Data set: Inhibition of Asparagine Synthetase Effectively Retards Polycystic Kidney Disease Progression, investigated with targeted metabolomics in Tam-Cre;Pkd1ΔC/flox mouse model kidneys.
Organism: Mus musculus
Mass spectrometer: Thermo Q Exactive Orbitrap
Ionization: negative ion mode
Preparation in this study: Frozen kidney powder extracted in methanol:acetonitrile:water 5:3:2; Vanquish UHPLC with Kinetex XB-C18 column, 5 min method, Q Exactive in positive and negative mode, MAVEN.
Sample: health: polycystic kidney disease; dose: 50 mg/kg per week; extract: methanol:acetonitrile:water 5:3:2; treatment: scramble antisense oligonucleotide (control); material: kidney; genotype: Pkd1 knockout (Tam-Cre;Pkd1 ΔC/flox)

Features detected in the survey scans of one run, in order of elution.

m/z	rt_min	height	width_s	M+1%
398.120	0.69	3.7e5	3	-
156.028	0.69	3.1e5	3	-
370.088	0.69	2.7e5	2	-
480.123	0.69	2.5e5	1	-
452.092	0.69	1.7e5	1	-
296.052	0.69	1.3e5	2	-
227.102	0.69	1.2e5	6	-
523.001	0.69	7.1e5	1	-
344.979	0.69	6.6e5	2	-
262.976	0.69	5.5e5	2	-
426.982	0.69	5.1e5	1	-
508.985	0.69	3.7e5	1	-
605.004	0.69	3.5e5	1	-
288.014	0.69	2.4e5	2	-
590.989	0.69	2.3e5	1	-
370.017	0.69	2.2e5	2	-
466.107	0.69	2.1e5	1	-
273.998	0.69	2.0e5	1	-
438.004	0.69	1.9e5	1	-
316.984	0.69	1.7e5	1	-
412.966	0.69	1.6e5	1	-
427.019	0.69	1.4e5	2	-
282.036	0.69	1.2e5	2	-
495.006	0.69	1.1e5	1	-
402.037	0.69	1.0e5	1	-
630.113	0.69	9.9e4	1	-
478.975	0.69	7.1e4	2	-
551.032	0.70	5.8e5	2	-
619.020	0.70	4.3e5	1	-
524.959	0.70	3.6e5	2	-
345.016	0.70	3.3e5	2	-
331.000	0.70	3.2e5	2	-
606.963	0.70	2.6e5	2	-
633.036	0.70	2.1e5	2	-
688.966	0.70	1.9e5	1	-
413.003	0.70	1.7e5	2	-
452.020	0.70	1.5e5	2	-
414.962	0.70	1.5e5	5	-
330.964	0.70	1.5e5	2	-
784.984	0.70	1.5e5	1	-
798.999	0.70	1.4e5	1	-
535.981	0.70	1.4e5	2	-
428.940	0.70	1.2e5	2	-
562.936	0.70	1.2e5	2	-
562.126	0.70	1.1e5	1	-
715.039	0.70	1.1e5	2	-
658.955	0.70	9.6e4	2	-
410.987	0.70	8.5e4	3	-
644.939	0.70	8.0e4	2	-
592.947	0.70	7.3e4	1	-
238.031	0.70	6.8e4	1	-
672.971	0.70	6.7e4	2	-
439.962	0.70	6.2e4	1	-
634.994	0.70	6.0e5	2	17
620.978	0.70	4.5e5	2	28
442.956	0.70	3.9e5	3	-
716.997	0.70	3.6e5	2	-
360.953	0.70	3.5e5	5	-
702.981	0.70	2.9e5	2	-
622.936	0.70	2.4e5	4	-
170.043	0.70	1.8e5	2	-
731.013	0.70	1.7e5	2	-
212.065	0.70	1.5e5	2	-
371.975	0.70	1.3e5	3	-
453.978	0.70	1.3e5	2	-
467.994	0.70	1.2e5	2	-
800.958	0.70	1.1e5	2	-
786.942	0.70	1.0e5	2	-
608.921	0.70	8.4e4	4	-
564.084	0.70	8.2e4	2	-
617.984	0.70	7.9e4	1	-
131.035	0.70	7.8e4	2	-
346.937	0.70	7.7e4	5	-
646.087	0.70	6.9e4	2	-
649.009	0.71	4.1e5	2	18
732.971	0.71	3.0e5	3	-
718.955	0.71	2.7e5	2	-
129.006	0.71	1.9e5	5	-
830.948	0.71	1.7e5	2	-
816.932	0.71	1.4e5	3	-
385.990	0.71	1.2e5	2	-
814.974	0.71	1.2e5	2	-
510.944	0.71	1.1e5	2	-
912.950	0.71	9.0e4	2	-
171.028	0.71	8.7e4	4	-
496.097	0.71	8.7e4	2	-
418.011	0.71	7.9e4	2	-
551.955	0.71	7.9e4	2	-
650.968	0.71	6.7e5	5	20
664.983	0.71	5.0e5	5	16
636.952	0.71	4.9e5	5	17
748.945	0.71	3.1e5	5	23
734.929	0.71	2.4e5	5	28
308.980	0.71	2.3e5	5	-
307.985	0.71	2.0e5	5	-
704.939	0.71	1.4e5	2	-
668.939	0.71	1.3e5	4	-
818.891	0.71	1.2e5	4	-
832.906	0.71	1.0e5	4	-
682.956	0.71	1.0e5	4	-
802.916	0.71	9.1e4	3	-
303.988	0.71	8.3e4	2	-
241.092	0.71	7.2e4	5	-
482.081	0.71	6.9e4	2	-
690.923	0.71	6.9e4	2	-
652.926	0.71	3.4e5	5	19
540.933	0.71	3.1e5	5	-
278.950	0.71	2.5e5	5	-
746.986	0.71	1.9e5	2	-
762.960	0.71	1.8e5	4	-
221.984	0.71	1.6e5	2	-
720.913	0.71	1.4e5	4	-
207.969	0.71	1.2e5	2	-
457.975	0.71	1.2e5	2	-
706.897	0.71	1.0e5	2	-
124.002	0.71	9.1e4	5	-
414.094	0.71	8.1e4	2	-
844.963	0.71	7.4e4	1	-
469.952	0.71	7.4e4	2	-
322.995	0.72	2.9e5	5	-
458.930	0.72	2.6e5	5	-
501.981	0.72	2.0e5	5	-
638.910	0.72	1.9e5	5	-
488.959	0.72	1.8e5	5	-
570.962	0.72	1.5e5	5	-
526.917	0.72	1.0e5	5	-
766.917	0.72	6.5e4	4	-
654.884	0.72	1.5e5	5	-
670.898	0.72	1.0e5	4	-
226.976	0.72	8.3e4	4	-
135.044	0.72	6.5e4	5	-
722.871	0.72	6.3e4	3	-
255.107	0.72	6.1e4	4	-
736.887	0.73	1.1e5	5	-
160.038	0.73	6.3e4	73	-
141.010	0.73	6.2e4	4	-
556.907	0.73	2.2e5	4	-
97.041	0.73	2.2e5	14	-
586.936	0.73	1.7e5	5	-
294.924	0.73	1.4e5	5	-
145.098	0.73	1.1e5	5	-
436.906	0.73	1.1e5	4	-
127.051	0.73	9.6e4	6	-
542.892	0.73	7.6e4	4	-
310.938	0.73	7.3e4	4	-
210.963	0.74	2.7e5	5	-
616.926	0.74	9.7e4	3	-
444.914	0.74	9.2e4	5	-
362.911	0.74	6.4e4	2	-
744.875	0.74	6.3e4	4	-
586.897	0.74	2.4e5	4	-
436.946	0.74	1.9e5	4	-
750.903	0.74	1.7e5	4	-
240.992	0.74	1.2e5	4	-
756.932	0.74	1.1e5	4	-
458.966	0.75	3.3e5	4	-
668.900	0.75	2.7e5	4	-
173.104	0.75	2.1e5	8	-
474.904	0.75	1.6e5	5	-
412.946	0.75	1.4e5	4	-
392.901	0.75	1.3e5	4	-
766.876	0.75	1.2e5	4	-
572.881	0.75	1.1e5	5	-
213.086	0.75	1.1e5	5	-
234.981	0.75	9.6e4	6	-
862.896	0.75	9.3e4	4	-
698.930	0.75	8.5e4	4	-
148.044	0.75	8.0e4	2	-
602.871	0.75	7.4e4	4	-
580.868	0.75	7.1e4	4	-
564.894	0.75	6.8e4	4	-
794.909	0.75	6.6e4	4	-
376.927	0.75	2.5e5	5	-
610.858	0.75	1.3e5	4	-
508.964	0.75	9.6e4	5	-
790.838	0.75	9.0e4	3	-
678.845	0.75	7.8e4	3	-
416.920	0.75	6.1e4	4	-
128.005	0.75	6.3e5	6	-
308.940	0.75	4.8e5	5	-
181.009	0.75	4.6e5	6	-
166.994	0.75	2.8e5	5	-
430.935	0.75	1.8e5	5	-
540.970	0.75	1.6e5	4	-
240.952	0.75	1.4e5	4	-
496.907	0.75	1.3e5	4	-
510.980	0.75	1.3e5	5	-
704.918	0.75	1.2e5	3	-
130.958	0.75	1.1e5	5	-
528.912	0.75	9.2e4	5	-
222.135	0.75	8.6e4	6	-
854.908	0.75	8.4e4	5	-
742.916	0.75	8.4e4	4	-
113.993	0.75	7.6e4	4	-
914.908	0.75	7.0e4	2	-
208.119	0.75	6.9e4	4	-
177.040	0.75	6.5e4	2	-
496.964	0.75	6.5e4	5	-
488.920	0.76	4.1e5	4	-
600.912	0.76	4.0e5	4	16
